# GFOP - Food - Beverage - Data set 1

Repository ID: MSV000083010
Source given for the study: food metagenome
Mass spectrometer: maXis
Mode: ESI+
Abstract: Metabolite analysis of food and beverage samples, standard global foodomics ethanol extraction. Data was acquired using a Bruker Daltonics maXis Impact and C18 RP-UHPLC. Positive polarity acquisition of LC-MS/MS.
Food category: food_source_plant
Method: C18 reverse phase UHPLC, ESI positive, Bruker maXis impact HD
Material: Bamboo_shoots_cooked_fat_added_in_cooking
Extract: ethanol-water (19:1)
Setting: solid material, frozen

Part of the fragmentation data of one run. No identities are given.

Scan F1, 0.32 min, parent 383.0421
masses = [120.9665, 132.9866, 174.0159, 174.0392, 174.9986, 192.0245, 214.0064, 215.0114, 236.9983, 366.0151]
heights = [59, 208, 71, 83, 51, 225, 999, 47, 314, 44]

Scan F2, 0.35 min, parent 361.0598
masses = [135.0314, 152.0571, 153.0412, 153.0572, 214.0065, 215.0161]
heights = [86, 999, 44, 65, 143, 259]

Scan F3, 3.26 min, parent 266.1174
masses = [107.0482, 130.0460, 130.0657, 158.0593, 159.0683, 160.0713, 266.1206]
heights = [136, 42, 185, 330, 999, 162, 78]

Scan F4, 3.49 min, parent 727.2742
masses = [152.0558, 164.0563, 258.0988, 259.1015, 364.1396]
heights = [51, 76, 999, 131, 114]

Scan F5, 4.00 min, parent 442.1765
masses = [84.0830, 86.0975, 107.0489, 108.0536, 120.0814, 129.1044, 130.0644, 131.0542, 132.0439, 136.0739, 146.0576, 151.0399, 175.1226, 184.0722, 188.0710, 205.0983, 215.0860, 236.1075, 237.1096, 247.0864, 294.1139, 319.1111, 336.1313, 338.1442]
heights = [51, 80, 600, 79, 138, 83, 653, 50, 137, 59, 73, 59, 51, 136, 999, 75, 52, 453, 76, 107, 224, 127, 129, 130]

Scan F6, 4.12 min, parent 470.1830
masses = [107.0495, 152.0568, 153.0596, 164.0568, 258.0987, 259.1015, 364.1408]
heights = [213, 535, 36, 304, 999, 142, 102]

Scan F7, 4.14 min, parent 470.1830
masses = [107.0497, 152.0570, 153.0581, 164.0567, 213.0914, 258.0987, 259.1017, 364.1406, 365.1415]
heights = [239, 597, 31, 393, 51, 999, 161, 131, 39]

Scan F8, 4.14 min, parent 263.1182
masses = [107.0511, 120.0456, 120.0816, 143.0704, 144.0810, 145.0839, 146.0614, 147.0625, 169.0756, 222.0921, 234.0919, 236.1049, 246.0904, 247.0923, 248.0951, 249.0978, 263.1182]
heights = [23, 82, 19, 17, 394, 23, 142, 17, 53, 27, 13, 16, 54, 20, 185, 31, 999]

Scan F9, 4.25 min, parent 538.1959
masses = [107.0506, 120.0823, 129.1053, 132.0439, 133.0529, 136.0755, 150.0793, 151.0860, 211.0755]
heights = [230, 65, 41, 40, 133, 44, 999, 199, 48]

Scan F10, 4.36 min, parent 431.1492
masses = [107.0493, 108.0535, 219.0663, 236.1037, 250.1232, 251.1241, 277.0836, 323.1390, 342.1488]
heights = [999, 139, 48, 69, 279, 57, 33, 45, 66]

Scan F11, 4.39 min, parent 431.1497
masses = [105.0451, 107.0499, 108.0549, 129.0962, 156.0796, 217.0954, 236.1068, 238.1223, 250.1229, 251.1253, 260.1034, 263.1257, 277.1299, 294.1117, 323.1383, 328.1326, 342.1489, 343.1539, 356.1646, 357.1660]
heights = [46, 999, 82, 32, 34, 44, 105, 53, 826, 141, 39, 31, 34, 73, 86, 35, 245, 63, 115, 64]

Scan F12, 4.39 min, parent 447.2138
masses = [107.0494, 108.0528, 120.0816, 129.1022, 130.0656, 159.0887, 175.1188, 184.0785, 186.1042, 215.0825, 216.0845, 236.1065, 237.1112, 237.1414, 265.1394, 328.1324, 329.1369, 338.1494, 339.1554, 342.1468, 343.1546, 344.1607, 444.1898]
heights = [999, 109, 39, 44, 35, 40, 56, 34, 32, 67, 35, 145, 77, 33, 55, 73, 44, 237, 77, 101, 191, 68, 57]

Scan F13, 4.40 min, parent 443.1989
masses = [107.0496, 108.0520, 132.0456, 215.0834, 224.1085, 230.0944, 232.0814, 234.0912, 236.1075, 237.1091, 248.1066, 264.1405, 265.1386, 294.1142, 320.1285, 321.1223, 328.1308, 337.1514, 338.1488, 339.1511, 340.1294, 342.1489, 343.1517, 400.1562, 401.1580]
heights = [719, 56, 46, 95, 34, 41, 35, 48, 421, 146, 48, 147, 45, 74, 48, 52, 50, 48, 276, 62, 38, 999, 231, 57, 31]

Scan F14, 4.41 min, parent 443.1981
masses = [86.0998, 107.0502, 108.0540, 113.0733, 129.1022, 159.0936, 186.1018, 231.1089, 234.0894, 236.1066, 237.1110, 264.1384, 294.1133, 328.1350, 338.1479, 339.1529, 340.1306, 342.1491, 343.1526, 354.1523, 400.1566]
heights = [42, 999, 121, 38, 78, 43, 39, 45, 42, 489, 67, 97, 69, 39, 176, 53, 47, 848, 216, 41, 46]

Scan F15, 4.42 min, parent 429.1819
masses = [107.0497, 108.0561, 120.0825, 170.0574, 217.0984, 236.1072, 248.1099, 249.1179, 250.1226, 251.1279, 262.1194, 265.1335, 323.1405, 328.1318, 342.1475, 343.1553, 355.1562, 356.1650, 357.1652]
heights = [601, 47, 40, 34, 43, 199, 44, 35, 507, 119, 31, 44, 82, 42, 229, 83, 33, 999, 286]

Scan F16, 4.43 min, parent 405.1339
masses = [107.0490, 120.0798, 121.0288, 181.0612, 183.0821, 194.0699, 195.0813, 207.0781, 211.0761, 223.0745, 238.0650, 270.1053, 275.1064, 276.1148, 286.1013, 289.1231, 300.1136, 302.0925, 303.1004, 310.1031, 313.1071, 317.1115, 331.0974, 331.1324, 332.1058, 341.1161, 343.0948, 344.1041, 345.1065, 359.0933, 360.0981, 361.1002, 370.1057, 387.1225, 388.1190, 405.1339]
heights = [68, 14, 25, 17, 13, 18, 27, 15, 24, 29, 14, 15, 30, 25, 45, 14, 20, 29, 24, 18, 15, 18, 90, 67, 26, 13, 16, 46, 15, 170, 163, 51, 13, 240, 38, 999]

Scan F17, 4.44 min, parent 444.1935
masses = [105.0429, 107.0498, 108.0520, 110.0708, 120.0802, 121.0297, 129.1034, 132.0448, 159.0934, 164.0574, 169.0746, 186.1010, 188.0716, 205.0970, 215.0829, 216.0812, 222.0944, 224.1060, 229.0950, 230.0917, 231.0961, 234.0915, 236.1076, 237.1164, 264.1332, 292.1458, 294.1096, 321.1239, 328.1288, 338.1511, 339.1536, 342.1480, 343.1541, 356.1689, 399.1776, 444.1938]
heights = [38, 947, 84, 53, 49, 41, 50, 40, 52, 42, 41, 124, 48, 31, 114, 35, 44, 122, 37, 47, 52, 40, 228, 45, 31, 62, 43, 54, 58, 999, 242, 368, 75, 35, 33, 436]

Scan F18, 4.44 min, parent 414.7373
masses = [107.0488, 108.0518, 129.1006, 132.0436, 136.0738, 188.0696, 191.0819, 236.1059, 238.0843, 252.1035, 266.0818, 267.0866, 280.0966, 281.0150, 281.1046, 282.1095, 294.1130, 322.1533, 342.1451, 343.1499, 412.1383]
heights = [317, 34, 41, 30, 53, 51, 30, 88, 42, 112, 312, 30, 66, 31, 999, 230, 302, 31, 71, 45, 62]

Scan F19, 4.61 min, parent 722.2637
masses = [107.0490, 129.1003, 177.0564, 236.1077, 361.1070, 362.1108, 363.1095, 510.1839]
heights = [129, 34, 30, 45, 999, 188, 51, 31]

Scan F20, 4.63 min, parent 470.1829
masses = [107.0498, 108.0519, 152.0569, 153.0593, 164.0567, 165.0581, 236.1066, 258.0983, 259.1024, 315.1035, 361.1114, 364.1407, 365.1440]
heights = [768, 51, 616, 37, 999, 91, 52, 659, 118, 32, 31, 618, 150]

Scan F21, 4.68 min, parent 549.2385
masses = [107.0494, 234.0924, 236.1065, 264.1378, 337.1530, 340.1382, 342.1487, 343.1515, 370.1808, 400.1557, 443.1949, 448.1911, 449.1942, 450.2011, 506.1956, 507.2007]
heights = [346, 42, 100, 43, 58, 49, 366, 101, 119, 59, 50, 999, 368, 65, 128, 37]

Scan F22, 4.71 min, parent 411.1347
masses = [365.1289, 366.1325, 367.1349, 383.1390, 384.1444, 411.1338]
heights = [999, 254, 31, 398, 104, 124]

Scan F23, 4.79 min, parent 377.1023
masses = [107.0485, 121.0313, 167.0342, 197.0585, 212.0498, 225.0565, 227.0710, 240.0816, 245.0980, 247.0771, 255.0790, 256.0750, 260.0845, 261.0936, 271.0746, 273.0872, 275.1144, 288.0706, 289.0870, 290.0930, 299.0753, 300.0766, 301.1238, 305.0865, 306.0888, 317.0815, 318.0873, 321.1114, 322.1180, 334.0851, 345.0770, 349.1027, 361.0686, 362.0767, 375.1227, 377.1022]
heights = [23, 29, 29, 51, 24, 115, 37, 17, 18, 23, 24, 20, 30, 55, 33, 53, 23, 39, 155, 36, 18, 18, 20, 19, 47, 29, 26, 314, 61, 68, 18, 17, 21, 44, 99, 999]

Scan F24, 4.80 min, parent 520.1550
masses = [107.0501, 108.0525, 122.0598, 130.0660, 132.0457, 151.0639, 153.0237, 159.0928, 180.0625, 188.0702, 205.0963, 213.0930, 236.1060, 252.1018, 283.0752, 284.0786, 294.1132, 295.1148, 311.1374, 342.1505, 367.1409, 369.0998, 387.1090, 388.1141, 400.1531, 401.1617, 413.1483, 414.1114, 414.1552, 415.1153, 417.1805, 499.1679, 517.1793, 518.1794]
heights = [586, 56, 82, 53, 67, 40, 67, 37, 75, 246, 49, 54, 205, 34, 384, 74, 999, 126, 105, 32, 46, 92, 104, 41, 322, 73, 258, 144, 72, 32, 43, 47, 195, 86]

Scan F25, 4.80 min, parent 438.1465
masses = [107.0492, 338.1207, 350.1200, 351.0880, 361.0926, 362.1070, 365.1271, 366.1135, 367.1141, 376.1162, 377.0868, 377.1296, 378.0999, 389.0944, 392.1159, 393.1277, 394.1265, 403.1143, 405.0825, 406.0951, 407.1001, 421.0515, 421.1186, 422.1220, 423.1252]
heights = [77, 43, 37, 42, 45, 68, 40, 78, 40, 30, 37, 42, 89, 33, 45, 174, 59, 69, 63, 223, 38, 50, 999, 341, 85]

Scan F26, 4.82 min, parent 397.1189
masses = [107.0481, 121.0280, 247.0876, 248.0718, 249.0799, 250.0870, 260.0699, 264.0883, 275.0757, 276.0901, 303.0752, 304.0821, 310.0868, 324.1058, 325.0975, 340.1172, 341.1273, 342.1080, 351.1126, 352.1018, 353.0981, 353.1344, 354.1117, 355.1087, 367.1112, 369.1269, 370.1302, 379.1068, 380.1164, 395.1021, 397.1188]
heights = [16, 9, 15, 26, 16, 11, 16, 14, 21, 24, 122, 21, 11, 11, 13, 12, 22, 11, 20, 21, 9, 11, 13, 41, 14, 62, 18, 32, 24, 13, 999]

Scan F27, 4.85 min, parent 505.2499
masses = [107.0505, 250.1227, 356.1643, 357.1697, 368.1669, 370.1797, 462.2067, 463.2109, 464.2078, 485.1879, 503.1948]
heights = [334, 60, 231, 103, 74, 31, 999, 357, 40, 76, 54]

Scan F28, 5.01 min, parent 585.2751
masses = [107.0492, 356.1644, 357.1690, 462.2067, 463.2104, 464.2142, 566.2333, 568.2473, 569.2513]
heights = [128, 129, 35, 999, 345, 60, 41, 162, 90]

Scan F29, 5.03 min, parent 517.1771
masses = [107.0493, 177.0553, 471.1713, 472.1750, 473.1746, 489.1803, 490.1846, 517.1766]
heights = [119, 63, 999, 362, 77, 374, 187, 272]

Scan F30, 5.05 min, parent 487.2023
masses = [107.0497, 108.0519, 159.0929, 243.0673, 275.1159, 381.1596, 382.1647, 383.1707, 487.2009]
heights = [190, 45, 51, 102, 165, 999, 390, 91, 445]

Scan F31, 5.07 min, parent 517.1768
masses = [107.0502, 145.0282, 149.0613, 177.0550, 178.0589, 303.0875, 471.1699, 472.1747, 489.1803, 490.1864, 517.1737]
heights = [122, 167, 36, 999, 143, 31, 349, 127, 143, 100, 75]

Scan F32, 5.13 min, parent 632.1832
masses = [107.0493, 316.1290, 500.1375, 501.1400, 502.1454]
heights = [61, 112, 999, 333, 67]

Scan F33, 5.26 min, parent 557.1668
masses = [107.0481, 145.0288, 169.0496, 177.0544, 178.0584]
heights = [40, 199, 219, 999, 101]

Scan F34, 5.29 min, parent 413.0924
masses = [180.0812, 181.0651, 190.0659, 207.0685, 208.0756, 209.0625, 218.0610, 219.0684, 235.0654, 236.0257, 236.0716, 237.0742, 274.0154, 283.0261, 291.0609, 292.0255, 300.0656, 301.0395, 309.0702, 310.0396, 319.0407, 320.0411, 328.0495, 329.0519, 337.0495, 338.0520, 355.0604, 356.0634]
heights = [80, 44, 135, 58, 152, 75, 96, 34, 41, 30, 999, 153, 30, 60, 46, 37, 778, 105, 120, 93, 188, 50, 210, 30, 724, 127, 424, 108]

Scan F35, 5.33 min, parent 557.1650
masses = [107.0499, 109.0299, 145.0281, 169.0491, 177.0549, 178.0583]
heights = [34, 37, 176, 184, 999, 103]

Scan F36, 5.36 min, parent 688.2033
masses = [107.0508, 109.0297, 121.0280, 145.0281, 169.0501, 177.0552, 178.0583, 236.1074, 276.0689, 306.0736, 308.0931, 309.0970]
heights = [43, 37, 50, 125, 303, 999, 93, 42, 34, 34, 190, 46]

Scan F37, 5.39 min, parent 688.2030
masses = [107.0487, 109.0285, 121.0292, 130.0674, 145.0283, 169.0516, 177.0551, 178.0568, 236.1094, 276.0668, 285.0757, 306.0775, 308.0919, 309.0984]
heights = [112, 37, 54, 43, 145, 189, 999, 108, 35, 34, 50, 31, 121, 33]

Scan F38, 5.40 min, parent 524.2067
masses = [107.0496, 108.0518, 206.0813, 236.1077, 312.1215, 313.1262, 324.1214, 342.1493, 418.1716]
heights = [999, 79, 145, 63, 195, 86, 54, 44, 110]

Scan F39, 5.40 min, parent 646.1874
masses = [107.0493, 109.0288, 121.0292, 132.0441, 136.0734, 145.0291, 177.0555, 178.0571, 236.1088, 276.0712, 303.0880, 308.0899, 309.0966, 644.0181]
heights = [90, 48, 59, 59, 47, 124, 999, 109, 34, 37, 55, 135, 48, 76]

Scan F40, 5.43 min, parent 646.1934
masses = [107.0493, 121.0328, 145.0279, 177.0553, 178.0580, 248.0684, 254.0844, 308.0922, 309.0968, 337.1074, 383.1039, 386.1899, 418.1653, 644.0204, 646.1967]
heights = [213, 62, 219, 999, 143, 51, 86, 203, 76, 54, 120, 54, 87, 55, 53]
